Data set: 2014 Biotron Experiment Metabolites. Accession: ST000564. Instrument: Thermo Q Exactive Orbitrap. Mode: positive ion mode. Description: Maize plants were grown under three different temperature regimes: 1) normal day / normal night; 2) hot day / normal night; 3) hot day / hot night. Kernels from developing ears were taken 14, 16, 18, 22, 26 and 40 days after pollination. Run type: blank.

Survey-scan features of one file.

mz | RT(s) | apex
85.0529 | 1038 | 1.1e5
127.0748 | 1038 | 5.9e4
96.0597 | 1038 | 4.7e4
152.0457 | 1039 | 3.9e4
169.1225 | 1039 | 6.4e4
83.0500 | 1039 | 5.9e4
165.0899 | 1039 | 5.2e4
135.0386 | 1039 | 4.3e5
171.1381 | 1039 | 5.6e4
126.1281 | 1040 | 9.5e4
85.0604 | 1040 | 4.2e4
137.1324 | 1040 | 5.4e4
156.0660 | 1040 | 4.7e4
114.0918 | 1040 | 4.1e4
99.0810 | 1041 | 8.5e4
135.1200 | 1041 | 3.9e5
149.1293 | 1041 | 1.8e5
96.0563 | 1041 | 1.4e5
127.0756 | 1041 | 8.4e4
72.0407 | 1041 | 7.0e4
96.0599 | 1041 | 5.8e4
227.2372 | 1041 | 4.4e4
125.0825 | 1041 | 2.1e5
135.1145 | 1041 | 8.1e4
94.0335 | 1041 | 7.6e4
120.0900 | 1041 | 6.7e4
135.0376 | 1042 | 4.7e5
149.1024 | 1042 | 1.9e5
161.1048 | 1042 | 1.8e5
112.0763 | 1042 | 5.9e4
108.0324 | 1042 | 5.8e4
149.0941 | 1042 | 5.1e5
118.0529 | 1042 | 2.4e5
149.0341 | 1042 | 2.3e5
123.0432 | 1042 | 1.6e5
86.0375 | 1042 | 1.3e5
135.0538 | 1042 | 1.0e5
135.0623 | 1042 | 4.6e5
104.0374 | 1042 | 2.8e5
149.0434 | 1042 | 8.2e4
161.0381 | 1042 | 7.2e4
98.0607 | 1042 | 5.5e4
146.0715 | 1042 | 5.4e4
135.0389 | 1043 | 4.3e5
135.0452 | 1043 | 1.6e5
149.0775 | 1043 | 2.9e5
123.0758 | 1043 | 1.2e5
131.0481 | 1043 | 7.9e4
135.1207 | 1043 | 4.5e5
161.1373 | 1043 | 2.1e5
125.0824 | 1043 | 2.0e5
123.0650 | 1043 | 5.9e4
123.1084 | 1043 | 4.8e4
121.0533 | 1044 | 2.1e5
82.0425 | 1044 | 1.1e5
88.0401 | 1044 | 5.8e4
95.0502 | 1044 | 3.2e5
161.1352 | 1044 | 1.9e5
127.0757 | 1044 | 9.3e4
125.1331 | 1044 | 4.2e4
135.0369 | 1044 | 4.2e5
162.0891 | 1044 | 1.1e5
127.0823 | 1044 | 5.3e4
257.2479 | 1044 | 5.1e4
135.1123 | 1045 | 1.7e5
140.0710 | 1045 | 5.6e4
83.0514 | 1045 | 5.6e4
96.0450 | 1045 | 4.4e4
123.1171 | 1045 | 1.1e5
199.1695 | 1045 | 5.1e4
144.0558 | 1045 | 5.0e4
135.0383 | 1045 | 4.9e5
149.0341 | 1045 | 2.6e5
161.0279 | 1045 | 2.3e5
135.1142 | 1045 | 1.3e5
84.0581 | 1046 | 4.9e4
125.0825 | 1046 | 2.2e5
135.0458 | 1046 | 1.9e5
94.0338 | 1046 | 9.8e4
93.0344 | 1046 | 4.1e4
94.0774 | 1046 | 2.4e5
96.0563 | 1046 | 1.4e5
161.0388 | 1046 | 1.1e5
99.0810 | 1046 | 8.6e4
107.0903 | 1046 | 8.1e4
117.0327 | 1046 | 7.4e4
119.0345 | 1046 | 4.4e4
135.1210 | 1047 | 5.0e5
161.1364 | 1047 | 2.4e5
149.1314 | 1047 | 2.4e5
85.0529 | 1047 | 1.5e5
149.0437 | 1047 | 1.0e5
85.0612 | 1047 | 9.4e4
127.0700 | 1047 | 8.2e4
200.1059 | 1047 | 5.9e4
107.0729 | 1047 | 5.4e4
120.0902 | 1047 | 8.1e4
158.0588 | 1047 | 5.4e4
128.0706 | 1047 | 4.7e4
149.1297 | 1047 | 2.6e5
151.0828 | 1047 | 1.1e5
135.1118 | 1048 | 2.0e5
120.0526 | 1048 | 1.5e5
149.1208 | 1048 | 1.0e5
135.0375 | 1048 | 4.9e5
123.0433 | 1048 | 1.7e5
152.0457 | 1048 | 5.2e4
94.0290 | 1048 | 2.4e5
162.0892 | 1048 | 1.0e5
98.0719 | 1048 | 7.3e4
80.0267 | 1048 | 5.1e4
109.0644 | 1049 | 1.5e5
135.1132 | 1049 | 1.7e5
